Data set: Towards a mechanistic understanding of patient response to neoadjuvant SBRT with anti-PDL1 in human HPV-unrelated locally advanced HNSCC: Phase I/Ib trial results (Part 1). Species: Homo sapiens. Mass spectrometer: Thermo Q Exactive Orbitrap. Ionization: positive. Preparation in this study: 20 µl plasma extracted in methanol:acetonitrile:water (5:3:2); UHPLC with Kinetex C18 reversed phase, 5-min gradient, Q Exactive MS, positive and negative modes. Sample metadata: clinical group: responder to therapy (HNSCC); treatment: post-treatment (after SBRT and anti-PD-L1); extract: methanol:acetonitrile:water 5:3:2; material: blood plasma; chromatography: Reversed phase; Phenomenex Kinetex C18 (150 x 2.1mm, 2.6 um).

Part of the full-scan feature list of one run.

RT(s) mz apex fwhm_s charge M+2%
210 75.064 4.4e4 28 - -
210 807.571 4.2e4 7 - -
210 129.102 3.6e4 21 - -
210 75.032 2.4e4 3 - -
210 247.096 2.3e4 7 - -
211 164.101 2.4e5 32 - -
211 127.087 2.1e5 34 - -
211 786.600 1.9e5 5 1 -
211 123.075 1.6e5 33 - -
211 123.092 9.0e4 32 - -
211 783.570 8.6e4 5 1 -
211 98.061 8.5e4 31 - -
211 155.129 8.4e4 17 - -
211 808.582 7.9e4 5 1 -
211 746.569 7.6e4 4 - -
211 111.075 6.6e4 29 - -
211 179.129 6.1e4 22 - -
211 114.103 5.9e4 11 - -
211 138.085 5.2e4 32 - -
211 554.175 4.7e4 17 - -
211 169.145 4.4e4 17 - -
211 850.250 4.1e4 3 1 -
211 116.046 2.9e4 29 - -
211 92.027 2.6e4 6 - -
211 181.159 2.2e4 3 - -
211 181.026 1.8e4 4 - -
211 96.069 3.4e5 25 - -
211 84.056 3.1e5 33 - -
211 135.067 2.9e5 33 1 -
211 126.066 2.8e5 34 - -
211 100.051 2.7e5 31 - -
211 150.066 2.2e5 38 - -
211 123.067 2.1e5 30 - -
211 202.109 2.0e5 32 - -
211 150.103 1.9e5 31 - -
211 97.040 1.8e5 33 - -
211 74.048 1.8e5 31 - -
211 86.061 1.7e5 34 - -
211 136.051 1.4e5 33 - -
211 88.076 1.2e5 34 - -
211 150.090 1.1e5 30 - -
211 73.040 1.1e5 29 - -
211 121.076 9.9e4 30 - -
211 125.107 9.9e4 28 - -
211 181.108 8.8e4 32 - -
211 125.054 8.6e4 32 - -
211 166.061 7.4e4 28 - -
211 128.046 6.2e4 31 - -
211 170.092 6.0e4 18 - -
211 158.092 5.8e4 19 - -
211 772.583 5.5e4 7 - -
211 130.061 5.2e4 26 - -
211 519.402 4.8e4 2 - -
211 146.117 4.7e4 6 - -
211 370.354 4.4e4 5 - -
211 594.157 4.2e4 32 - -
211 189.077 4.0e4 19 - -
211 70.030 3.9e4 25 - -
211 83.074 3.4e4 15 - -
211 164.094 3.2e4 14 - -
211 127.074 3.0e4 10 - -
211 611.166 2.7e4 6 - -
211 239.104 2.7e4 15 - -
211 146.059 2.4e4 3 - -
211 551.631 2.2e4 5 - -
211 146.081 2.1e4 3 - -
211 111.056 2.7e5 38 - -
211 159.066 1.3e5 27 - -
211 99.075 6.9e4 29 - -
211 113.060 6.4e4 2 - -
211 125.084 6.2e4 27 - -
211 111.067 5.0e4 14 - -
211 192.088 4.0e4 11 - -
211 176.101 3.4e4 26 - -
211 191.129 3.4e4 26 - -
211 121.040 3.1e4 18 - -
211 73.049 2.9e4 33 - -
211 146.048 2.0e4 5 - -
211 171.066 1.7e4 4 - -
212 204.124 6.0e4 31 - -
212 186.077 5.6e4 28 - -
212 133.076 4.0e4 12 - -
212 125.035 3.7e4 15 - -
212 175.061 2.9e4 14 - -
212 70.049 2.1e4 2 - -
212 248.058 1.9e4 4 - -
212 99.092 2.1e5 27 - -
212 140.118 1.1e5 26 - -
212 152.118 8.8e4 29 - -
212 77.043 6.2e4 9 - -
212 119.082 6.0e4 5 - -
213 369.351 1.8e5 5 - -
213 336.326 1.2e5 3 - -
213 774.599 4.9e4 7 - -
213 519.138 1.1e5 45 - -
213 166.080 3.1e4 20 - -
213 161.078 2.8e4 3 - -
213 271.226 2.6e4 9 - -
213 140.058 5.9e4 12 - -
213 82.639 4.5e4 4 - -
213 83.486 4.1e4 4 - -
213 219.107 3.0e4 27 - -
214 94.053 2.9e5 30 - -
214 153.090 2.5e5 47 - -
214 167.093 2.2e5 31 - -
214 82.053 2.1e5 31 - -
214 116.071 8.2e4 30 - -
214 67.030 5.3e4 21 - -
214 160.087 4.6e4 12 - -
214 203.093 4.0e4 15 - -
214 150.085 3.7e4 16 - -
214 83.025 3.5e4 29 - -
214 135.075 3.2e4 29 - -
214 150.077 2.7e4 4 - -
214 228.124 2.3e4 6 - -
214 211.119 2.2e4 10 - -
214 178.117 2.2e4 10 - -
214 119.019 2.1e4 6 - -
214 122.048 1.8e4 3 - -
214 281.247 1.7e4 3 - -
214 125.071 3.5e5 34 - -
214 107.061 3.3e5 29 1 15
214 112.063 2.6e5 32 - -
214 585.270 2.5e5 3 1 -
214 177.077 2.3e5 33 - -
214 112.051 2.2e5 31 - -
214 98.048 2.0e5 32 - -
214 82.066 1.8e5 32 - -
214 141.066 1.5e5 38 - -
214 584.262 1.2e5 2 - -
214 93.045 1.1e5 28 - -
214 111.079 1.1e5 34 - -
214 190.109 1.0e5 28 - -
214 145.061 8.4e4 25 - -
214 299.139 7.5e4 2 - -
214 80.038 6.8e4 18 - -
214 189.113 6.4e4 32 - -
214 207.124 6.3e4 32 - -
214 82.029 5.7e4 12 - -
214 136.022 5.5e4 17 - -
214 101.060 5.5e4 29 - -
214 628.194 5.2e4 8 - -
214 227.104 4.9e4 30 - -
214 100.027 4.8e4 16 - -
214 216.124 4.7e4 30 - -
214 143.081 4.7e4 26 - -
214 149.090 4.6e4 27 - -
214 152.045 4.3e4 30 - -
214 142.086 3.8e4 17 - -
214 607.252 3.5e4 2 - -
214 222.098 3.1e4 33 - -
214 240.232 2.7e4 14 - -
214 127.062 2.3e4 14 - -
214 70.049 2.1e4 2 - -
214 96.081 1.9e4 4 - -
214 178.109 8.4e4 31 - -
214 137.071 8.4e4 28 - -
214 83.040 5.7e4 26 - -
214 201.096 2.9e4 11 - -
214 106.053 2.6e4 4 - -
214 203.104 2.0e4 2 - -
214 164.057 1.9e4 5 - -
215 221.140 1.7e4 4 - -
215 100.113 2.6e4 5 - -
215 264.090 2.4e4 3 - -
215 167.930 2.2e4 6 - -
215 194.104 1.9e4 3 - -
216 80.050 3.4e5 34 - -
216 195.088 1.4e5 45 - -
216 181.072 1.2e5 32 - -
216 106.040 8.9e4 18 - -
216 593.157 7.2e4 33 - -
216 207.088 5.4e4 29 - -
216 257.114 3.7e4 32 - -
216 391.284 3.6e4 8 - -
216 298.082 3.0e4 13 - -
216 85.048 2.5e4 7 - -
216 200.093 2.3e5 32 - -
216 147.066 2.2e5 32 - -
216 174.090 1.4e5 31 - -
216 105.045 1.2e5 16 - -
216 149.095 9.0e4 37 - -
216 139.061 7.6e4 29 - -
216 82.042 7.5e4 16 - -
216 79.042 7.2e4 14 - -
216 97.053 5.1e4 8 - -
216 66.035 4.4e4 28 - -
216 115.076 2.3e4 4 - -
216 269.211 2.1e4 5 - -
216 123.069 1.9e4 6 - -
217 118.040 2.4e4 4 - -
217 97.072 2.0e4 4 - -
217 244.119 1.8e4 3 - -
217 297.242 1.6e4 3 - -
217 83.081 5.1e4 12 - -
218 125.082 1.5e5 38 - -
218 122.059 6.7e4 29 - -
218 162.102 6.1e4 29 - -
218 136.082 4.6e4 30 - -
218 322.077 3.3e4 12 - -
218 212.093 2.8e4 14 - -
218 198.077 2.7e4 11 - -
218 84.068 2.6e4 5 - -
218 115.039 2.6e4 2 - -
218 206.067 2.3e4 17 - -
218 146.081 2.3e4 3 - -
218 142.050 2.3e4 6 - -
218 159.113 2.3e4 5 - -
218 374.098 2.2e4 4 - -
218 203.112 2.1e4 6 - -
218 180.077 9.6e4 31 - -
218 136.074 5.6e4 29 - -
218 215.104 3.5e4 10 - -
218 245.114 3.4e4 32 - -
218 153.066 2.9e4 11 - -
218 110.080 2.9e4 12 - -
218 239.104 2.9e4 11 - -
218 101.048 2.7e4 29 - -
218 124.059 2.6e4 13 - -
218 135.092 2.1e4 2 - -
218 167.081 1.7e4 2 - -
218 146.117 7.0e4 2 - -
218 264.090 2.8e4 8 - -
218 595.155 2.4e4 6 - -
219 89.071 4.0e4 10 - -
219 94.041 2.6e4 27 - -
219 71.025 1.8e4 7 - -
219 119.019 1.8e4 3 - -
219 83.041 4.6e4 3 - -
219 86.084 3.8e4 22 - -
219 70.049 1.8e4 3 - -
219 105.043 2.8e5 4 - -
219 217.104 4.2e4 26 - -
219 150.128 2.8e4 6 - -
219 768.550 2.7e4 2 - -
219 629.194 2.3e4 1 - -
220 90.056 3.4e5 25 - -
220 87.056 3.3e5 34 - -
220 151.098 2.8e5 31 - -
220 153.113 2.7e5 22 - -
220 138.103 2.4e5 29 - -
220 142.061 2.2e5 34 - -
220 165.113 1.8e5 29 - -
220 115.087 1.6e5 26 - -
220 84.032 1.4e5 9 - -
220 127.050 1.3e5 33 - -
220 92.035 1.3e5 7 - -
220 156.040 1.1e5 5 - -
220 153.077 1.0e5 25 - -
220 172.071 9.6e4 22 - -
220 113.035 9.1e4 32 - -
220 141.102 8.7e4 18 - -
220 142.097 8.6e4 19 - -
220 88.040 8.6e4 32 - -
220 101.108 8.2e4 2 - -
220 117.022 8.1e4 5 - -
220 463.130 8.0e4 33 - -
220 131.045 8.0e4 9 - -
220 114.055 7.3e4 34 - -
220 103.051 7.2e4 34 - -
220 192.124 6.3e4 22 - -
220 446.120 5.6e4 29 - -
220 100.087 4.2e4 10 - -
220 220.083 4.0e4 19 - -
220 154.134 4.0e4 18 - -
220 166.134 3.8e4 21 - -
220 123.043 3.7e4 33 - -
220 181.145 3.7e4 26 - -
220 70.041 3.7e4 8 - -
220 521.136 3.6e4 33 - -
220 206.140 3.6e4 24 - -
220 180.124 3.6e4 30 - -
220 137.107 3.6e4 6 - -
220 121.975 3.4e4 2 - -
220 537.149 3.4e4 36 - -
220 747.572 3.3e4 3 - -
220 169.108 3.3e4 9 - -
220 164.095 3.2e4 9 - -
220 254.248 3.2e4 3 - -
220 156.113 3.1e4 29 - -
220 114.043 3.0e4 11 - -
220 75.032 2.9e4 10 - -
220 118.069 2.8e4 6 - -
220 184.957 2.7e4 5 - -
220 157.097 2.5e4 21 - -
220 784.576 2.5e4 4 - -
220 788.608 2.4e4 3 - -
220 86.074 2.3e4 3 - -
220 78.011 2.3e4 2 - -
220 233.138 2.1e4 3 - -
220 203.104 2.0e4 4 - -
220 240.232 1.8e4 3 - -
220 194.140 4.4e4 28 - -
220 178.991 3.5e4 6 - -
220 595.135 2.4e4 7 - -
220 152.071 2.3e4 3 - -
220 86.037 3.2e4 2 - -
221 134.071 3.5e5 32 - -
221 97.064 2.5e5 30 - -
221 182.985 2.4e5 5 - -
221 101.067 2.3e5 32 - -
221 79.030 1.3e5 28 - -
221 164.082 1.2e5 33 - -
221 173.082 1.1e5 30 - -
221 132.056 1.1e5 31 - -
221 133.051 1.0e5 28 - -
221 138.995 9.0e4 2 - -
221 133.063 8.9e4 31 - -
221 113.060 7.8e4 6 - -
221 157.061 7.1e4 18 - -
221 162.066 5.7e4 26 - -
221 97.053 5.5e4 4 - -
221 118.065 5.3e4 11 - -
221 162.077 5.2e4 29 - -
221 147.079 4.4e4 8 - -
221 142.110 4.3e4 23 - -
221 83.074 3.3e4 10 - -
221 137.095 2.6e4 29 - -
221 188.093 1.3e5 33 - -
221 191.093 1.3e5 31 - -
221 108.069 6.8e4 9 - -
221 139.087 6.6e4 38 - -
221 83.037 3.7e4 10 - -
221 299.258 3.1e4 14 - -
221 176.082 2.9e4 3 - -
221 178.117 2.4e4 5 - -
221 185.082 2.3e4 2 - -
221 106.053 2.2e4 3 - -
221 153.085 4.9e4 32 - -
221 165.041 2.1e4 2 - -
221 231.099 2.1e4 2 - -
222 355.069 7.0e4 32 - -
222 203.112 2.2e4 4 - -
222 162.085 7.3e4 31 - -
222 668.176 3.1e4 14 - -
222 178.097 3.0e4 29 - -
222 228.124 2.5e4 4 - -
222 86.074 2.2e4 4 - -
222 175.098 3.3e5 32 - -
222 101.035 3.3e5 26 - -
222 96.069 2.7e5 3 - -
222 114.075 2.4e5 34 - -
222 140.045 2.2e5 29 - -
222 176.106 1.9e5 32 - -
222 129.066 1.8e5 31 - -
222 123.079 1.7e5 30 - -
222 163.061 1.1e5 31 - -
222 151.074 1.0e5 45 - -
222 204.088 9.3e4 32 - -
222 139.070 9.3e4 32 - -
222 162.090 9.1e4 31 - -
222 128.082 8.9e4 33 - -
222 117.030 8.9e4 7 - -
222 96.064 8.2e4 30 - -
222 133.061 8.2e4 25 - -
222 174.077 7.5e4 30 - -
222 139.050 7.4e4 32 - -
222 137.090 7.3e4 19 - -
222 182.092 6.8e4 33 - -
222 170.056 6.0e4 5 - -
222 99.019 5.7e4 9 - -
222 116.058 5.4e4 3 - -
222 225.098 5.1e4 27 - -
222 167.101 5.0e4 9 - -
222 169.072 4.4e4 31 - -
222 106.050 4.3e4 7 - -
222 165.983 4.2e4 8 - -
222 164.093 3.9e4 4 - -
222 179.056 3.9e4 26 - -
222 241.119 3.9e4 6 - -
222 186.087 3.8e4 4 - -
222 121.051 3.3e4 6 - -
222 86.072 3.3e4 34 - -
222 107.048 3.3e4 10 - -
222 143.045 3.3e4 9 - -
222 166.080 3.2e4 3 - -
222 178.080 2.8e4 7 - -
222 198.107 2.5e4 3 - -
222 243.135 2.5e4 16 - -
222 119.019 2.1e4 2 - -
223 70.066 2.2e5 26 - -
223 72.082 1.4e5 4 - -
223 112.095 3.9e4 3 - -
223 129.102 3.7e4 4 - -
223 127.074 2.9e4 2 - -
223 130.098 2.6e4 3 - -
223 169.977 2.6e4 3 - -
223 88.096 2.3e4 2 - -
223 217.120 2.2e4 9 - -
223 281.165 2.2e4 3 - -
223 199.180 1.9e4 9 - -
223 224.067 1.9e4 4 - -
223 128.118 2.6e5 4 - -
223 177.113 1.9e5 29 - -
223 214.108 7.1e4 10 - -
223 702.213 6.6e4 2 - -
223 703.213 5.0e4 2 1 -
223 229.119 3.9e4 8 - -
223 180.113 3.1e4 32 - -
223 254.248 2.7e4 5 - -
